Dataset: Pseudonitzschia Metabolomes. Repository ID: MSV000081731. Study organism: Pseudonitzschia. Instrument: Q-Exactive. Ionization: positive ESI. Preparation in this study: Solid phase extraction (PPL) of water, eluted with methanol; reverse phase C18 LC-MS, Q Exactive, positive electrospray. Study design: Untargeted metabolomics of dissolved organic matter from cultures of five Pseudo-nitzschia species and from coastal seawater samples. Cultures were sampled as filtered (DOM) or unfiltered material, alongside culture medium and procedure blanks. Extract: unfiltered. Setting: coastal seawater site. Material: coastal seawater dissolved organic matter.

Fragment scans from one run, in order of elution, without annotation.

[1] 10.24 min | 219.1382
peaks = [(81.0701, 33), (107.0856, 32), (109.0649, 32), (119.0857, 22), (121.0649, 38), (121.1013, 22), (131.0856, 29), (135.0805, 58), (145.1013, 31), (149.0963, 23), (159.1171, 30), (163.0756, 143), (173.1326, 45), (177.0913, 21), (177.1275, 34), (191.1432, 28), (201.1279, 27), (219.1384, 999)]

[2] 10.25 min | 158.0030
peaks = [(78.9972, 68), (97.0077, 431), (106.9920, 378), (125.0026, 999), (130.0079, 34), (148.0186, 60)]

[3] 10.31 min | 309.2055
peaks = [(85.0286, 790), (87.0442, 124), (95.0855, 44), (115.0391, 994), (133.0650, 106), (133.1013, 93), (147.1172, 43), (161.0964, 111), (165.0548, 83), (175.1120, 321), (179.1071, 56), (193.1225, 192), (203.1069, 131), (221.1176, 999), (249.1852, 43), (253.1436, 290), (291.1376, 81), (309.2082, 145)]

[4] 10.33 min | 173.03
peaks = [(99.0033, 119), (122.0192, 676), (132.0036, 218), (145.0353, 36), (150.0142, 999), (173.0302, 68)]

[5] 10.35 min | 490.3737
peaks = [(86.0966, 34), (104.1070, 999), (132.1020, 201), (490.3753, 972)]

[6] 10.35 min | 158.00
peaks = [(78.9972, 68), (97.0077, 431), (106.9920, 364), (125.0026, 999), (130.0080, 36), (148.0185, 62)]

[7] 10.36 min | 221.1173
peaks = [(133.1010, 33), (137.0595, 117), (161.0960, 999), (165.0544, 700), (175.1116, 236), (179.1064, 568), (193.1220, 34), (203.1064, 211), (221.1171, 560)]

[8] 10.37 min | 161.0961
peaks = [(79.0544, 10), (91.0543, 46), (93.0700, 22), (105.0700, 230), (107.0492, 11), (117.0699, 11), (118.0779, 10), (119.0856, 21), (121.0649, 36), (128.0621, 21), (131.0856, 37), (133.0650, 33), (133.1013, 229), (138.0343, 24), (143.0858, 11), (145.0648, 10), (146.0728, 84), (161.0963, 999)]

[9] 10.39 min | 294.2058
peaks = [(161.0963, 320), (165.0549, 173), (175.1119, 88), (179.1068, 82), (203.1068, 413), (221.1176, 999), (277.1796, 31)]

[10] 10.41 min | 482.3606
peaks = [(86.0966, 100), (104.1071, 999), (124.9999, 51), (184.0736, 136), (482.3611, 175)]

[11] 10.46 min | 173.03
peaks = [(99.0033, 112), (122.0193, 651), (132.0036, 213), (145.0354, 37), (150.0143, 999), (173.0303, 69)]

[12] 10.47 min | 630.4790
peaks = [(83.0858, 53), (85.1013, 494), (87.0442, 82), (89.0598, 999), (99.1169, 60), (104.1070, 61), (117.0911, 72), (131.1068, 106), (133.0860, 358), (141.1639, 84), (175.1332, 50), (177.1125, 118), (185.1903, 94), (229.2164, 140), (270.3156, 48), (273.2425, 148), (283.1753, 70), (447.3510, 57)]

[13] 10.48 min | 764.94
peaks = [(86.0968, 37), (104.1070, 84), (133.0631, 42), (147.0789, 33), (184.0735, 238), (215.1057, 37), (270.3147, 135), (311.1634, 30), (381.2040, 578), (509.1161, 999), (637.0289, 121)]

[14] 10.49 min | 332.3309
peaks = [(91.0543, 393), (240.2688, 254), (332.3312, 999)]

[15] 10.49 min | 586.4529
peaks = [(83.0858, 48), (85.1014, 414), (87.0442, 86), (87.0806, 31), (89.0598, 999), (99.1170, 38), (117.0910, 53), (131.1068, 121), (133.0860, 314), (141.1638, 60), (175.1331, 33), (177.1124, 111), (185.1902, 71), (229.2165, 156), (239.1491, 45), (273.2423, 107), (283.1750, 56), (447.3469, 53)]

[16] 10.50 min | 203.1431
peaks = [(105.0700, 9), (119.0857, 59), (133.1012, 23), (143.0854, 13), (145.1013, 18), (147.1168, 11), (156.0935, 11), (157.1015, 73), (159.1171, 21), (161.0963, 54), (161.1326, 23), (170.1092, 103), (175.1123, 10), (185.1327, 270), (203.1434, 999)]

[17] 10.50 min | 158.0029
peaks = [(78.9973, 63), (97.0077, 455), (106.9921, 372), (125.0027, 999), (130.0080, 34), (148.0186, 64)]

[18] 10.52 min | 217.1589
peaks = [(119.0856, 14), (133.1013, 90), (147.0806, 6), (147.1171, 7), (157.1015, 17), (159.1171, 13), (169.1012, 6), (170.1091, 9), (171.1169, 38), (173.1329, 8), (175.1127, 10), (175.1483, 67), (184.1248, 107), (199.1483, 177), (217.1591, 999)]

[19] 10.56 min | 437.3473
peaks = [(83.0857, 71), (85.1013, 500), (87.0441, 82), (87.0806, 89), (89.0598, 999), (99.1170, 43), (103.0755, 54), (107.0704, 36), (131.1068, 86), (133.0860, 154), (141.1638, 36), (177.1124, 68), (185.1900, 39), (195.1231, 47), (207.0809, 30), (209.0765, 44), (229.2166, 72)]

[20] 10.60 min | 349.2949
peaks = [(83.0857, 74), (85.1013, 614), (87.0442, 85), (87.0806, 109), (89.0598, 999), (99.1168, 46), (103.0754, 95), (131.1067, 88), (133.0860, 33), (141.1638, 51), (147.1017, 41), (185.1900, 42), (229.2164, 50), (243.2320, 33)]

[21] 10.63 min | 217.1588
peaks = [(119.0855, 17), (133.1012, 32), (143.0857, 20), (145.1012, 8), (156.0936, 15), (157.1013, 50), (159.1170, 26), (161.0962, 30), (170.1091, 32), (171.1169, 205), (173.1326, 26), (175.1121, 13), (175.1482, 27), (184.1247, 27), (199.1482, 161), (217.1590, 999)]

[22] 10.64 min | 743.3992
peaks = [(86.0965, 31), (104.1073, 35), (105.0701, 33), (107.0855, 42), (117.0550, 32), (139.0155, 36), (184.0735, 221), (185.0767, 36), (327.2514, 199), (333.1670, 47), (371.2774, 999), (413.1440, 34), (433.2200, 32), (669.3053, 34), (687.3362, 400), (699.4066, 137), (707.4236, 32)]

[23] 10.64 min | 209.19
peaks = [(81.0701, 45), (83.0494, 28), (93.0700, 32), (95.0856, 70), (97.0649, 62), (107.0856, 54), (109.1014, 52), (111.0806, 87), (117.9595, 23), (121.1013, 54), (125.0962, 111), (135.1169, 44), (139.1118, 71), (149.1328, 22), (153.1277, 62), (167.1431, 27), (191.1799, 31), (209.1902, 999)]

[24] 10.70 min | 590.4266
peaks = [(85.1013, 204), (87.0442, 144), (89.0598, 999), (121.0649, 355), (133.0860, 755), (135.0804, 71), (147.0805, 156), (149.0963, 152), (163.1121, 82), (165.0912, 191), (177.1128, 176), (209.1176, 80), (247.2059, 229), (291.2318, 418), (447.2607, 76), (447.3465, 65), (558.4007, 103), (573.4011, 149)]

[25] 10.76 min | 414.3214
peaks = [(85.1014, 169), (89.0598, 621), (93.0701, 102), (95.0491, 41), (121.0650, 830), (133.0861, 346), (135.0804, 39), (147.0807, 70), (149.0965, 66), (165.0913, 547), (177.1125, 98), (183.1020, 49), (209.1173, 139), (227.1280, 33), (247.2058, 40), (271.1541, 999), (291.2314, 104), (397.2954, 144)]

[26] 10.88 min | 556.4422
peaks = [(85.1014, 204), (87.0441, 61), (89.0599, 999), (97.1013, 49), (111.1173, 34), (117.0911, 89), (131.0702, 44), (133.0861, 601), (177.1125, 199), (257.2478, 80), (301.2731, 43), (371.2288, 69), (447.3472, 46), (539.4148, 118)]

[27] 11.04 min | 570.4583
peaks = [(85.1014, 278), (87.0443, 48), (87.0806, 136), (89.0599, 999), (97.1014, 60), (99.1169, 47), (103.0756, 77), (107.0703, 39), (111.1171, 52), (133.0861, 589), (177.1125, 276), (213.2215, 64), (221.1392, 39), (239.1495, 44), (271.2640, 118), (283.1754, 144), (447.3476, 62), (553.4302, 53)]

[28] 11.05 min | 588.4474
peaks = [(87.0443, 973), (89.0599, 488), (101.0599, 279), (119.0492, 150), (121.0650, 367), (133.0861, 999), (147.0806, 184), (161.0964, 502), (163.1119, 255), (181.1226, 977), (205.1225, 179), (233.1905, 899), (249.1488, 948), (267.1594, 384), (277.2163, 478), (321.2422, 192), (325.2011, 199), (447.3492, 155)]

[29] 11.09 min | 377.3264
peaks = [(83.0857, 44), (85.1013, 548), (87.0442, 107), (87.0806, 102), (89.0598, 999), (97.1012, 82), (99.1169, 47), (103.0754, 106), (107.0703, 46), (111.1169, 58), (131.1067, 101), (133.0860, 50), (147.1016, 46), (257.2474, 39)]

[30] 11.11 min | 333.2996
peaks = [(83.0857, 67), (85.1014, 999), (87.0442, 53), (87.0806, 171), (89.0598, 764), (97.1013, 94), (99.1170, 72), (103.0755, 214), (107.0704, 53), (111.1171, 53), (113.1325, 30), (117.0914, 39), (131.1069, 39), (147.1019, 31)]

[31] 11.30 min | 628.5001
peaks = [(85.1013, 175), (87.0443, 63), (89.0598, 999), (97.1013, 76), (107.0704, 36), (117.0913, 102), (133.0861, 668), (177.1126, 214), (221.1393, 34), (285.2793, 63), (415.2556, 78), (611.4717, 104)]

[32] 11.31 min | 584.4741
peaks = [(83.0856, 38), (85.1014, 167), (87.0442, 48), (89.0598, 999), (97.1012, 57), (111.1170, 36), (117.0911, 60), (133.0860, 595), (177.1124, 208), (285.2782, 70), (329.3032, 31), (371.2277, 49), (447.3478, 54), (567.4477, 84)]

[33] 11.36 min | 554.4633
peaks = [(83.0859, 42), (85.1014, 358), (87.0442, 67), (87.0806, 50), (89.0599, 999), (97.1013, 77), (99.1170, 65), (107.0703, 39), (111.1169, 68), (117.0910, 60), (131.1068, 183), (133.0860, 79), (169.1951, 36), (177.1131, 77), (213.2218, 47), (257.2477, 245), (301.2746, 54), (447.3481, 73)]

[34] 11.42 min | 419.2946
peaks = [(81.0701, 271), (83.0858, 200), (95.0856, 353), (97.1013, 115), (105.0700, 259), (109.1013, 287), (119.0856, 104), (129.0699, 101), (207.1166, 111), (209.1330, 118), (221.1328, 136), (235.1117, 213), (259.1487, 109), (261.1277, 147), (261.1628, 133), (263.1423, 126), (401.2846, 999), (419.2949, 630)]

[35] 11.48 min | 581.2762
peaks = [(168.0296, 41), (189.8810, 54), (467.8361, 55), (537.2925, 53), (549.2463, 331), (581.2758, 999)]

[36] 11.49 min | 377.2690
peaks = [(81.0702, 112), (95.0857, 121), (97.0645, 58), (107.0855, 65), (135.1169, 212), (149.0966, 69), (153.1276, 121), (163.0759, 194), (163.1484, 58), (175.1121, 157), (191.1072, 290), (231.1593, 180), (259.1902, 183), (261.1848, 700), (289.2161, 999), (317.2486, 64), (345.2426, 534), (377.2706, 146)]

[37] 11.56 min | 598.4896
peaks = [(85.1012, 99), (89.0597, 999), (104.1071, 193), (120.1603, 48), (133.0862, 677), (160.1610, 50), (177.1123, 208), (221.1399, 52), (299.2938, 70), (371.2261, 57), (386.9770, 55), (439.7028, 52), (581.4675, 73)]

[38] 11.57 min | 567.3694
peaks = [(226.9524, 56), (277.1773, 999), (327.1598, 523), (567.3735, 334)]

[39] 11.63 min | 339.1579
peaks = [(91.9255, 23), (95.0858, 34), (109.1014, 33), (123.1167, 24), (142.9388, 740), (289.2891, 28), (324.1506, 36), (339.1557, 999)]

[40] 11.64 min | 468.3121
peaks = [(94.0264, 195), (144.0091, 999), (397.2751, 440), (468.3122, 317)]

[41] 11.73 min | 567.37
peaks = [(90.9767, 252), (158.9645, 244), (226.9519, 369), (277.1776, 999), (327.1602, 404), (567.3715, 194)]

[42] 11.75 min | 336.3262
peaks = [(81.0701, 798), (83.0858, 460), (90.9767, 580), (93.0702, 255), (95.0857, 888), (97.1013, 471), (109.1012, 640), (111.1170, 198), (121.1012, 260), (123.1171, 412), (133.1015, 229), (135.1170, 348), (149.1328, 180), (158.9647, 375), (226.9518, 189), (301.2885, 476), (319.2998, 999), (336.3268, 291)]

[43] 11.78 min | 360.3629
peaks = [(91.0543, 399), (119.0857, 24), (268.3001, 262), (360.3637, 999)]

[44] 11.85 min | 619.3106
peaks = [(93.8892, 24), (240.0604, 26), (415.2802, 39), (499.3618, 104), (511.8211, 28), (587.4345, 174), (619.3112, 999)]

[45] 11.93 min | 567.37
peaks = [(90.9767, 396), (158.9643, 409), (226.9519, 723), (277.1775, 999), (312.2978, 74), (313.1830, 61), (327.1601, 309), (362.9261, 60), (567.3703, 256)]

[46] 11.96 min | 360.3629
peaks = [(91.0543, 387), (268.2998, 249), (360.3634, 999)]

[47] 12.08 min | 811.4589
peaks = [(91.0391, 30), (285.2429, 35), (329.0313, 31), (469.2787, 263), (509.2694, 39), (515.2590, 30), (555.2225, 43), (743.4709, 999), (811.4549, 315)]

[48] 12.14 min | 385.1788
peaks = [(80.9481, 29), (197.8005, 18), (360.1956, 21), (367.4367, 20), (385.1793, 999)]

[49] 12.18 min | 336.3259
peaks = [(81.0701, 867), (83.0857, 571), (90.9768, 321), (93.0700, 207), (95.0856, 999), (97.1013, 521), (107.0856, 217), (109.1013, 633), (119.0857, 204), (121.1013, 319), (123.1170, 302), (133.1014, 241), (135.1169, 294), (147.1169, 244), (158.9643, 221), (301.2887, 435), (319.2996, 678), (336.3261, 304)]

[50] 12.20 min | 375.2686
peaks = [(111.1169, 20), (127.1381, 8), (181.1020, 19), (205.1004, 16), (209.1330, 14), (221.1330, 35), (232.1235, 10), (235.1480, 10), (237.1284, 11), (244.1798, 9), (247.1488, 40), (249.1279, 102), (263.1435, 37), (264.1508, 163), (265.1580, 67), (375.2692, 999)]

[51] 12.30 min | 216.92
peaks = [(80.9481, 999), (90.9768, 271)]

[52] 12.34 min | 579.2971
peaks = [(94.9300, 28), (99.8617, 26), (215.2300, 27), (308.2495, 27), (378.9164, 34), (407.2238, 163), (421.2387, 134), (422.2454, 49), (475.2171, 30), (476.2193, 91), (477.2321, 43), (489.2321, 32), (504.2474, 31), (511.3200, 40), (536.2676, 34), (547.2664, 37), (564.2737, 842), (579.2979, 999)]

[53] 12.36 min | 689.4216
peaks = [(90.9768, 109), (101.0600, 39), (225.0355, 43), (271.1647, 265), (273.1805, 228), (433.2166, 58), (435.2325, 52), (621.4346, 999)]

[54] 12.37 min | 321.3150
peaks = [(81.0702, 336), (83.0858, 392), (93.0704, 48), (95.0855, 398), (97.1015, 350), (106.8974, 39), (107.0860, 37), (109.1016, 187), (111.0802, 52), (111.1171, 53), (121.1016, 87), (135.1172, 103), (137.1330, 49), (184.8894, 178), (295.8784, 49), (303.3049, 268), (321.3156, 999)]

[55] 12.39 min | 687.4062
peaks = [(90.9768, 104), (225.0351, 376), (271.1647, 260), (433.2166, 119), (619.4189, 999)]

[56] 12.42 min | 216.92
peaks = [(80.9481, 999), (90.9768, 290)]

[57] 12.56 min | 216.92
peaks = [(80.9481, 999), (90.9768, 250)]

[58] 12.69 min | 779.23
peaks = [(91.0575, 999), (167.0558, 327), (223.0645, 371), (285.0099, 334), (286.0107, 121), (287.0083, 127), (299.0609, 527), (300.0620, 311), (301.0594, 509), (355.0707, 487), (356.0715, 540), (357.0684, 569), (358.0679, 386), (359.0303, 141), (360.0312, 382), (361.0262, 397), (362.0280, 267), (371.0997, 107)]

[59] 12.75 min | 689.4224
peaks = [(90.9767, 128), (225.0350, 90), (271.1646, 194), (273.1798, 198), (435.2328, 173), (621.4349, 999)]

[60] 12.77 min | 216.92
peaks = [(80.9481, 999), (90.9768, 270)]

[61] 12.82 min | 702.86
peaks = [(90.9767, 340), (158.9644, 465), (226.9519, 999), (294.9372, 59), (362.9264, 206), (430.9139, 40)]

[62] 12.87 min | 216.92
peaks = [(80.9481, 999), (90.9768, 289)]

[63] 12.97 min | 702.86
peaks = [(90.9767, 359), (158.9643, 587), (226.9518, 999), (294.9388, 41), (362.9268, 210), (430.9117, 47)]

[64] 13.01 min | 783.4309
peaks = [(150.9640, 18), (214.7620, 16), (238.8868, 17), (270.9851, 114), (271.7079, 16), (273.1801, 41), (288.9967, 19), (329.0286, 134), (449.5118, 19), (555.2222, 462), (645.8256, 20), (647.4476, 66), (675.7420, 20), (783.4290, 999)]

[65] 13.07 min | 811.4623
peaks = [(90.9767, 15), (198.9753, 11), (216.9201, 11), (270.9861, 82), (273.1809, 17), (286.9838, 11), (288.9976, 17), (301.2101, 12), (329.0282, 95), (555.2224, 206), (583.2520, 165), (585.4490, 44), (736.5987, 11), (757.4357, 15), (765.2809, 10), (774.9320, 10), (804.7585, 11), (811.4597, 999)]

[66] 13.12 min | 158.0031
peaks = [(78.9972, 145), (97.0076, 439), (106.9919, 586), (125.0024, 999)]

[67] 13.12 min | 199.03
peaks = [(78.9971, 59), (97.0075, 199), (106.9918, 539), (125.0024, 999), (148.0184, 36), (158.0028, 510), (176.0133, 223), (188.9729, 35)]

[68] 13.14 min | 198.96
peaks = [(78.9971, 52), (97.0075, 207), (106.9918, 517), (125.0024, 999), (148.0184, 36), (158.0028, 471), (176.0133, 208), (188.9729, 44)]

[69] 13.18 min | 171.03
peaks = [(78.9972, 128), (97.0076, 807), (102.0130, 37), (120.0236, 498), (130.0079, 590), (148.0185, 999)]

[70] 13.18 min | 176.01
peaks = [(78.9972, 48), (97.0077, 255), (106.9920, 384), (125.0025, 999), (130.0079, 36), (148.0185, 120), (158.0030, 227), (166.0292, 115), (176.0135, 151)]

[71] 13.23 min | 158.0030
peaks = [(78.9972, 156), (97.0076, 450), (106.9919, 601), (125.0025, 999)]

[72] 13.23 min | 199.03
peaks = [(78.9971, 51), (97.0076, 199), (106.9919, 512), (125.0024, 999), (158.0028, 462), (176.0133, 232), (188.9729, 36)]

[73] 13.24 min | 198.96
peaks = [(78.9972, 71), (97.0077, 188), (106.9920, 568), (125.0026, 999), (158.0030, 508), (176.0135, 248), (188.9731, 51)]

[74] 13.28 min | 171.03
peaks = [(78.9972, 116), (97.0077, 758), (102.0129, 34), (120.0236, 479), (130.0080, 600), (148.0185, 999)]
